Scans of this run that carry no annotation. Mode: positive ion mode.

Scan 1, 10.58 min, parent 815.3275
815.3292 <999> 625.2473 <131> 711.2828 <112> 396.1918 <105> 453.1727 <90> 401.3356 <89> 729.2934 <86> 557.2214 <78> 539.2073 <73> 418.1760 <67> 471.1818 <63> 320.1656 <59> 250.1239 <54> 643.2494 <54> 540.2138 <43> 293.1310 <41> 730.3000 <40> 626.2398 <37> 558.2203 <35>

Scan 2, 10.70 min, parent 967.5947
474.3224 <999> 456.3115 <502> 475.3252 <298> 457.3141 <166> 438.3003 <100> 476.3272 <46> 360.2170 <38> 439.3004 <32> 378.2269 <32>

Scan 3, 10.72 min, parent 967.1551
474.3227 <999> 456.3116 <579> 475.3251 <279> 457.3140 <154> 438.3000 <109> 476.3277 <43> 439.3009 <40> 378.2271 <32> 360.2171 <31>

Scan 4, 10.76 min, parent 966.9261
474.3219 <999> 456.3113 <587> 475.3249 <293> 457.3138 <191> 438.3000 <108> 476.3269 <53> 439.2988 <41> 378.2270 <37> 458.3161 <31> 360.2172 <30>

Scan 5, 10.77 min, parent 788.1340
474.3213 <999> 456.3109 <630> 296.2589 <327> 475.3246 <327> 457.3141 <169> 438.2980 <156> 314.2701 <137> 315.2709 <73> 360.2151 <65> 297.2617 <55> 458.3177 <49> 378.2283 <47> 287.1628 <47> 332.2206 <43> 439.3014 <43> 368.2960 <41> 476.3278 <38> 224.1288 <35> 421.2701 <34> 420.2887 <34>

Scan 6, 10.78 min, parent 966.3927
474.3221 <999> 456.3109 <525> 475.3246 <288> 457.3141 <156> 438.2997 <112> 476.3272 <47> 439.2992 <35> 360.2171 <34>

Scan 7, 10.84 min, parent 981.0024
488.3368 <999> 489.3397 <289> 470.3259 <110> 490.3424 <61> 146.0827 <52> 471.3285 <48> 392.2419 <47>

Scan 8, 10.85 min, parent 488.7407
470.3263 <999> 227.2371 <426> 471.3285 <346> 382.3095 <277> 146.0822 <248> 364.2486 <240> 374.2324 <240> 392.2419 <225> 452.3153 <197> 474.3204 <194> 199.1481 <155> 346.2401 <153> 453.2647 <152> 197.1332 <127> 256.1559 <123> 325.1805 <122> 347.2400 <113> 271.1693 <112> 336.2164 <111> 375.2346 <105> 357.2409 <94> 211.1516 <92> 173.1309 <83> 238.1425 <83> 185.1346 <81> 333.2091 <81> 207.1390 <80> 365.2469 <79>

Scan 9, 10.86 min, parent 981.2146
488.3364 <999> 489.3387 <364> 470.3269 <120> 490.3414 <87> 146.0823 <69> 471.3275 <51> 364.2491 <49> 392.2459 <40> 374.2337 <32>

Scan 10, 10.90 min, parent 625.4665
367.1358 <999> 453.1727 <752> 281.0998 <635> 539.2086 <633> 368.1401 <216> 454.1761 <186> 282.1028 <130> 540.2119 <114> 195.0645 <102> 325.3217 <82>

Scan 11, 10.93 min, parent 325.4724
308.2950 <999> 236.1104 <404> 309.2971 <240> 237.1128 <59> 237.2201 <58> 266.2517 <40>

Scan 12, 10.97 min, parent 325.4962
308.2950 <999> 309.2984 <192> 237.2211 <64> 236.1095 <63> 219.2088 <35>

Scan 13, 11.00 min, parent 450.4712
309.2429 <999> 310.2464 <268> 278.2464 <119> 325.3210 <69> 235.2052 <60> 216.0620 <52> 311.2527 <35> 217.1950 <31> 236.2048 <31>

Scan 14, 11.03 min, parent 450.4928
309.2426 <999> 310.2451 <252> 278.2473 <163> 216.0643 <66> 235.2043 <47> 279.2493 <36>

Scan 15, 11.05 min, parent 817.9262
502.3513 <999> 503.3548 <398> 325.3209 <175> 504.3583 <116> 406.2587 <72> 285.2408 <68> 429.2578 <65> 160.0969 <63> 326.3230 <53> 378.2636 <51> 413.2852 <40> 388.2477 <32> 781.0042 <32> 427.2347 <32> 442.2502 <31> 484.3418 <31>

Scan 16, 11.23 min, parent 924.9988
516.3679 <999> 476.3361 <868> 458.3249 <582> 477.3403 <365> 517.3704 <337> 459.3286 <255> 440.3136 <69> 478.3431 <59> 518.3755 <58> 224.1290 <53> 304.1903 <45> 441.2986 <45> 450.2612 <45> 834.4363 <45> 370.3172 <43> 701.0661 <43> 858.4881 <42> 251.1822 <41> 661.3920 <40> 783.4478 <40> 514.6031 <39> 626.3535 <39> 664.3943 <39> 760.3918 <38> 846.4601 <37> 286.1773 <36> 315.1919 <36> 620.3218 <35>

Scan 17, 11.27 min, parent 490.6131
472.3412 <999> 146.0819 <422> 473.3452 <349> 384.3252 <290> 457.2934 <199> 188.0910 <190> 223.0997 <185> 336.2177 <185> 241.1789 <176> 385.3273 <170> 277.1654 <167> 158.0807 <149> 454.3287 <149>

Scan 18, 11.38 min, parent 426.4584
285.2426 <999> 286.2469 <207> 211.2052 <73> 254.2500 <70> 229.2157 <48> 255.2507 <48>

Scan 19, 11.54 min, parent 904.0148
311.2590 <999> 312.2621 <237> 452.2764 <175> 453.2792 <63> 313.2648 <31>

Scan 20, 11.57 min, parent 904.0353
311.2586 <999> 312.2616 <217> 452.2767 <198> 453.2796 <82> 313.2653 <31>

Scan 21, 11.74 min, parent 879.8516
299.2576 <999> 440.2759 <153> 300.2619 <141> 441.2795 <75> 876.4915 <49> 767.1666 <43> 339.3379 <38>

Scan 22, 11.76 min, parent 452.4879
280.2636 <999> 281.2666 <186> 311.2587 <169> 312.2601 <60>

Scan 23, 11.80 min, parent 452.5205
311.2586 <999> 280.2637 <280> 312.2617 <219> 281.2663 <65> 237.2215 <37> 216.0640 <30> 313.2645 <30>

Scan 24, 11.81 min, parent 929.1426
452.2769 <999> 311.2582 <669> 453.2799 <270> 434.2654 <251> 312.2610 <167> 391.2242 <93> 435.2690 <58> 454.2814 <52> 280.2634 <47> 216.0632 <41>

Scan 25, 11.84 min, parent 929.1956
452.2769 <999> 311.2584 <508> 453.2795 <233> 434.2659 <222> 312.2614 <121> 391.2230 <59> 435.2702 <56> 454.2819 <35> 216.0626 <34>

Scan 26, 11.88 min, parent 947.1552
452.2762 <999> 311.2580 <408> 434.2645 <290> 453.2795 <278> 312.2614 <155> 391.2233 <86> 435.2691 <85> 454.2838 <63> 392.2316 <43> 216.0638 <42> 903.5397 <41> 280.2653 <38> 474.2543 <34>

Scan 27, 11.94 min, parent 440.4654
299.2577 <999> 300.2612 <263> 236.1082 <185> 268.2638 <143> 243.2314 <69> 327.3333 <63>

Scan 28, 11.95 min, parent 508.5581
472.2872 <999> 454.2767 <790> 266.1205 <504> 473.2909 <475> 455.2784 <271> 267.1271 <245> 384.1987 <241> 222.0942 <226> 248.1101 <221> 296.1310 <187> 250.1245 <179> 268.1354 <163> 262.1262 <150> 474.2856 <124> 386.2142 <109> 370.1813 <108> 240.1044 <105> 280.1353 <94> 265.2162 <77> 297.1324 <69> 187.1485 <68> 398.2524 <66> 426.2804 <66> 347.1893 <56> 490.2993 <55> 249.1150 <55> 457.2807 <52> 292.1351 <51>

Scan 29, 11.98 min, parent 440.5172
299.2582 <999> 300.2610 <236> 268.2634 <142> 269.2673 <38> 301.2660 <31>

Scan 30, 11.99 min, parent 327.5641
310.3101 <999> 311.3132 <226> 299.2583 <151> 256.2625 <140> 239.2362 <75> 312.3168 <49>

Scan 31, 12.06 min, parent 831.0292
440.2765 <999> 299.2582 <679> 441.2790 <270> 422.2661 <191> 300.2609 <158> 379.2249 <96> 268.2649 <57> 216.0637 <43> 423.2721 <41> 442.2800 <39>

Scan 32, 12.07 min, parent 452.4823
311.2584 <999> 280.2624 <295> 312.2612 <227> 440.2778 <165> 281.2687 <122> 441.2850 <60> 216.0614 <54>

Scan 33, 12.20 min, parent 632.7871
250.1262 <999> 596.3403 <265> 278.1211 <246> 460.2133 <236> 614.3488 <204> 251.1300 <192> 578.3291 <180> 442.2035 <174> 597.3400 <169> 615.3533 <113> 222.0953 <108> 560.3183 <102> 424.1933 <88> 279.1228 <80> 252.1221 <79> 461.2156 <76> 396.1975 <72> 579.3325 <70> 414.2091 <66> 478.2231 <60> 320.1296 <59> 561.3195 <57> 443.2094 <51> 542.3073 <50> 296.1294 <47> 382.1815 <46> 436.2303 <43> 268.1359 <40>

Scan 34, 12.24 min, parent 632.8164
250.1263 <999> 278.1209 <290> 596.3383 <232> 442.2043 <204> 460.2147 <165> 251.1293 <150> 578.3301 <148> 614.3511 <133> 222.0952 <123> 424.1938 <113> 597.3425 <103> 560.3167 <88> 396.1995 <80> 615.3541 <70> 579.3320 <67> 252.1228 <64> 414.2087 <64> 296.1328 <57> 443.2078 <54> 279.1240 <48> 561.3182 <48> 354.1877 <47> 542.3098 <45> 425.1954 <44> 461.2159 <43> 478.2270 <42> 266.1195 <40> 249.1191 <38>

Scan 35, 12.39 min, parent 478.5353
337.2740 <999> 338.2767 <281> 306.2787 <171> 307.2809 <42>

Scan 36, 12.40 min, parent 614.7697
250.1261 <999> 596.3386 <260> 278.1216 <238> 460.2148 <200> 251.1300 <158> 578.3287 <156> 597.3425 <119> 337.2744 <119> 372.1973 <112> 354.1882 <111> 442.2031 <111> 396.1982 <97> 560.3176 <93> 414.2100 <87> 579.3322 <83> 296.1323 <82> 266.1211 <78> 461.2190 <71> 267.1277 <65> 252.1254 <57> 472.2516 <54> 561.3197 <51> 424.1954 <49> 222.0946 <49> 598.3405 <46> 268.1354 <45> 279.1235 <45> 222.1322 <43>

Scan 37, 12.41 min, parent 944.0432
478.2919 <999> 466.2923 <692> 337.2737 <500> 325.2735 <483> 479.2953 <356> 467.2944 <198> 460.2820 <181> 338.2772 <155> 448.2806 <145> 326.2764 <136> 480.2965 <70> 216.0641 <65> 405.2398 <60> 449.2857 <49> 461.2833 <46> 468.2958 <43> 306.2786 <43> 417.2394 <41> 294.2797 <37> 406.2416 <32>

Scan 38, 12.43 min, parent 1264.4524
614.3514 <999> 596.3404 <677> 615.3542 <372> 597.3436 <243> 616.3530 <109> 578.3286 <83> 598.3427 <63> 250.1268 <40> 460.2144 <37>

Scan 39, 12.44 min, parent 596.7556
250.1261 <999> 578.3278 <484> 354.1899 <310> 251.1306 <214> 278.1212 <183> 560.3165 <182> 372.1985 <180> 579.3301 <168> 442.2056 <165> 252.1201 <163> 460.2148 <105> 414.2083 <96> 373.1993 <93> 396.1998 <93> 358.1826 <88> 432.2181 <88> 305.1387 <86> 355.1914 <86> 268.1358 <84> 279.1253 <84> 266.1220 <74> 276.1387 <70> 580.3348 <67> 383.1921 <66> 561.3264 <65> 402.2101 <64> 532.3236 <58> 312.2018 <56>

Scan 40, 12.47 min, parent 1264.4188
614.3514 <999> 596.3403 <737> 615.3538 <380> 597.3427 <280> 616.3525 <107> 578.3285 <99> 598.3425 <72> 579.3328 <49> 250.1265 <47> 460.2139 <41>

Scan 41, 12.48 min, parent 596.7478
250.1265 <999> 578.3267 <378> 278.1222 <179> 251.1295 <178> 354.1863 <169> 560.3166 <155> 442.1968 <135> 579.3323 <117> 414.2100 <114> 384.1991 <110> 252.1288 <109> 460.2153 <100> 268.1354 <94> 355.1918 <88> 358.1814 <88> 444.2205 <87> 372.1993 <86> 296.1260 <79> 253.1449 <77> 396.1998 <71> 276.1407 <69> 326.1924 <69> 189.1266 <68> 222.1320 <65> 279.1244 <64> 432.2164 <64> 580.3326 <64>

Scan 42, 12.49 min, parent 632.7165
250.1268 <999> 596.3403 <354> 614.3509 <318> 278.1213 <236> 578.3293 <211> 460.2146 <181> 251.1293 <137> 597.3430 <132> 372.1992 <130> 354.1884 <123> 442.2041 <118> 615.3538 <115> 579.3317 <75> 560.3185 <71> 396.1991 <65> 414.2090 <64> 461.2175 <54> 268.1362 <53> 266.1211 <53> 424.1929 <47> 296.1309 <46> 384.1985 <45> 279.1239 <38> 252.1229 <37> 616.3528 <35> 598.3426 <34> 358.1820 <31> 355.1909 <31>

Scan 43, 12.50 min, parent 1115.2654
614.3498 <999> 596.3383 <771> 615.3521 <374> 597.3430 <307> 578.3289 <219> 616.3538 <145> 250.1261 <144> 579.3311 <101> 598.3421 <95> 460.2145 <78> 278.1206 <68> 560.3175 <62> 372.1967 <50> 354.1906 <43> 461.2198 <36> 414.2084 <33> 561.3216 <33> 296.1295 <31> 396.1978 <31> 542.3043 <30>

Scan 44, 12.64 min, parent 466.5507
325.2743 <999> 326.2771 <213> 294.2782 <120> 216.0637 <34> 327.2802 <33>

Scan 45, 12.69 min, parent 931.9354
466.2917 <999> 325.2733 <536> 448.2823 <243> 467.2939 <235> 326.2773 <196> 405.2389 <93> 449.2831 <89> 216.0629 <54> 294.2798 <43> 468.3001 <38>

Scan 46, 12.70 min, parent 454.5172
313.2735 <999> 314.2762 <235> 257.2459 <131> 299.2578 <67> 315.2837 <55> 198.0556 <50> 282.2797 <47> 283.3441 <45> 239.2380 <43> 300.2593 <40> 223.1477 <38>

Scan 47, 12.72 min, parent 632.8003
250.1261 <999> 614.3491 <432> 596.3389 <339> 460.2143 <306> 278.1205 <291> 578.3290 <264> 251.1287 <259> 615.3515 <218> 442.2035 <205> 466.2918 <190> 597.3431 <173> 354.1874 <149> 372.1983 <137> 268.1369 <103> 414.2106 <103> 396.1964 <93> 579.3297 <93> 443.2052 <87> 560.3188 <77> 616.3510 <75> 266.1214 <74> 598.3417 <73> 472.2522 <72> 461.2180 <72> 252.1219 <70> 296.1297 <65> 432.2211 <61> 267.1291 <60>

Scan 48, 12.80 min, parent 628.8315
250.1260 <999> 610.3553 <276> 592.3459 <212> 278.1218 <198> 611.3514 <118> 268.1371 <110> 251.1312 <93> 267.1277 <87> 386.2153 <81> 614.3516 <72> 596.3394 <71> 474.2284 <66> 396.2000 <65> 574.3304 <64> 593.3463 <64> 549.9928 <62> 468.2560 <61> 372.1971 <56> 402.2463 <56> 567.2967 <56> 456.2231 <55> 612.3535 <53> 410.2145 <52> 578.3322 <51> 266.1213 <50> 191.1118 <49> 475.2344 <49> 296.1328 <48>

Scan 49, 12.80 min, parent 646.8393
250.1264 <999> 610.3546 <344> 592.3448 <233> 628.3660 <230> 474.2297 <183> 251.1297 <169> 278.1208 <152> 386.2135 <143> 611.3580 <142> 629.3689 <130> 368.2037 <115> 428.2246 <87> 593.3482 <84> 456.2191 <83> 410.2142 <81> 574.3337 <80> 268.1358 <67> 252.1218 <58> 266.1210 <57> 372.1996 <56> 486.2661 <56> 612.3580 <54> 438.2088 <53> 396.1995 <52> 398.2146 <48> 468.2538 <46> 416.2239 <42> 475.2312 <42>

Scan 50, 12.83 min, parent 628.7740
250.1256 <999> 278.1211 <383> 610.3544 <383> 592.3446 <252> 474.2293 <246> 251.1293 <225> 268.1356 <140> 611.3575 <139> 386.2145 <132> 456.2191 <126> 266.1215 <115> 428.2272 <107> 475.2310 <103> 593.3481 <94> 612.3573 <90> 457.2247 <89> 410.2139 <88> 252.1223 <85> 384.1965 <71> 369.2047 <70> 574.3337 <70> 575.3395 <70> 460.2135 <66> 296.1286 <66> 368.2040 <65> 248.1117 <65> 447.2422 <63> 163.1112 <62>

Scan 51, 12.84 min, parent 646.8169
250.1264 <999> 610.3552 <360> 628.3651 <261> 592.3436 <241> 474.2294 <232> 278.1207 <232> 251.1294 <168> 611.3585 <151> 386.2143 <141> 629.3680 <120> 368.2032 <114> 593.3464 <114> 456.2187 <109> 410.2141 <100> 428.2245 <95> 268.1363 <89> 574.3334 <77> 266.1209 <65> 486.2655 <59> 475.2316 <57> 414.2094 <51> 438.2073 <51> 612.3572 <45> 372.1999 <45> 630.3676 <45> 468.2549 <44> 575.3367 <43> 398.2142 <43>

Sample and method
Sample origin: Sorangium cellulosum
Mass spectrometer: maXis 4G
Preparation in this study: Culture extracts (pools of three biological replicates) and medium blank extracts; LC-MS on maXis 4G qTOF, auto-MS2 versus SPL-MS2 acquisition.
Strain: So ceGT47
Medium: P medium
Method: auto-MS2
Extract: culture extract
Dataset: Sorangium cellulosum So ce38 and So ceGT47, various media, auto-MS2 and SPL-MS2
